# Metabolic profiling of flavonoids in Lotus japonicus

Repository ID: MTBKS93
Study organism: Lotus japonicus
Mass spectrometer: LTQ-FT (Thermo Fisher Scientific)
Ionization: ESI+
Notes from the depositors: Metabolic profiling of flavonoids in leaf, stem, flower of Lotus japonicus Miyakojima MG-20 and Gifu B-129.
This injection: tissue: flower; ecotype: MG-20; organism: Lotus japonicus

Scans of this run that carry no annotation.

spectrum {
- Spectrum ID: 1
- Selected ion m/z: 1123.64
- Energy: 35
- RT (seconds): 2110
{994.58, 6}
{995.63, 5}
{1037.70, 3}
{1038.76, 3}
{1065.64, 100}
{1066.66, 63}
{1067.61, 18}
{1105.70, 26}
{1106.69, 14}
{1107.71, 5}
}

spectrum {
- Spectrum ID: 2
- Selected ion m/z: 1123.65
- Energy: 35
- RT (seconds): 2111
{994.58, 7}
{995.63, 3}
{1065.64, 100}
{1066.66, 61}
{1067.66, 19}
{1095.61, 4}
{1096.74, 3}
{1105.66, 22}
{1106.67, 16}
{1107.64, 5}
}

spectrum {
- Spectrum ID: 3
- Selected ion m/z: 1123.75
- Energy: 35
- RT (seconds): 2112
{863.45, 3}
{994.63, 9}
{1037.55, 4}
{1065.67, 100}
{1066.65, 57}
{1067.67, 20}
{1095.74, 4}
{1105.69, 23}
{1106.67, 17}
{1107.72, 5}
}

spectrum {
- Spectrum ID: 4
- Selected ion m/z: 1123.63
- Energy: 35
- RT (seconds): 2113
{994.72, 7}
{995.70, 5}
{1037.63, 4}
{1065.64, 100}
{1066.62, 64}
{1067.61, 20}
{1095.60, 4}
{1105.67, 28}
{1106.65, 15}
{1107.78, 5}
}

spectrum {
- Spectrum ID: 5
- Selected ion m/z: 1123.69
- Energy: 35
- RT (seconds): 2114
{994.59, 8}
{995.55, 4}
{1037.61, 4}
{1065.61, 100}
{1066.61, 57}
{1067.67, 18}
{1095.61, 4}
{1105.61, 23}
{1106.61, 16}
{1107.62, 6}
}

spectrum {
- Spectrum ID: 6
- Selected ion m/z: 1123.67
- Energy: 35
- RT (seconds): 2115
{994.66, 7}
{995.65, 4}
{1037.64, 4}
{1065.63, 100}
{1066.64, 66}
{1067.63, 18}
{1095.61, 3}
{1105.65, 24}
{1106.66, 16}
{1107.70, 5}
}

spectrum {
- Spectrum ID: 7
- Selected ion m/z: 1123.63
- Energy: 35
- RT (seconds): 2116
{994.63, 9}
{995.60, 4}
{1037.61, 3}
{1038.64, 3}
{1065.65, 100}
{1066.65, 64}
{1067.71, 17}
{1105.69, 23}
{1106.69, 15}
{1107.70, 5}
}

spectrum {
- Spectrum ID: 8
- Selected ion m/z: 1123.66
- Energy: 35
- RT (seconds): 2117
{994.56, 7}
{995.59, 4}
{1037.57, 4}
{1065.63, 100}
{1066.64, 54}
{1067.68, 19}
{1095.64, 4}
{1105.64, 23}
{1106.68, 12}
{1107.68, 5}
}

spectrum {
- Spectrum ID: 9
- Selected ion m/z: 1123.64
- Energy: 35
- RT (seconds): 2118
{863.52, 3}
{994.59, 7}
{995.61, 5}
{1037.56, 4}
{1065.67, 100}
{1066.67, 61}
{1067.70, 20}
{1105.68, 22}
{1106.68, 15}
{1107.73, 5}
}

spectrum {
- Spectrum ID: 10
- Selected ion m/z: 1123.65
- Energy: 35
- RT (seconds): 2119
{994.61, 8}
{995.64, 3}
{1037.61, 4}
{1065.62, 100}
{1066.60, 60}
{1067.60, 20}
{1095.63, 3}
{1105.62, 24}
{1106.65, 16}
{1107.70, 5}
}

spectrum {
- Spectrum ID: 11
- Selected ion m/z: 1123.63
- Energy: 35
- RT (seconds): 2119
{863.46, 4}
{994.62, 7}
{995.55, 4}
{1065.60, 100}
{1066.62, 63}
{1067.61, 18}
{1095.66, 3}
{1105.67, 26}
{1106.65, 16}
{1107.66, 4}
}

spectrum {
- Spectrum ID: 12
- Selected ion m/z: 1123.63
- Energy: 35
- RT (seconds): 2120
{994.67, 8}
{995.74, 4}
{1037.64, 3}
{1065.66, 100}
{1066.67, 62}
{1067.68, 19}
{1095.64, 4}
{1105.71, 23}
{1106.73, 14}
{1107.68, 5}
}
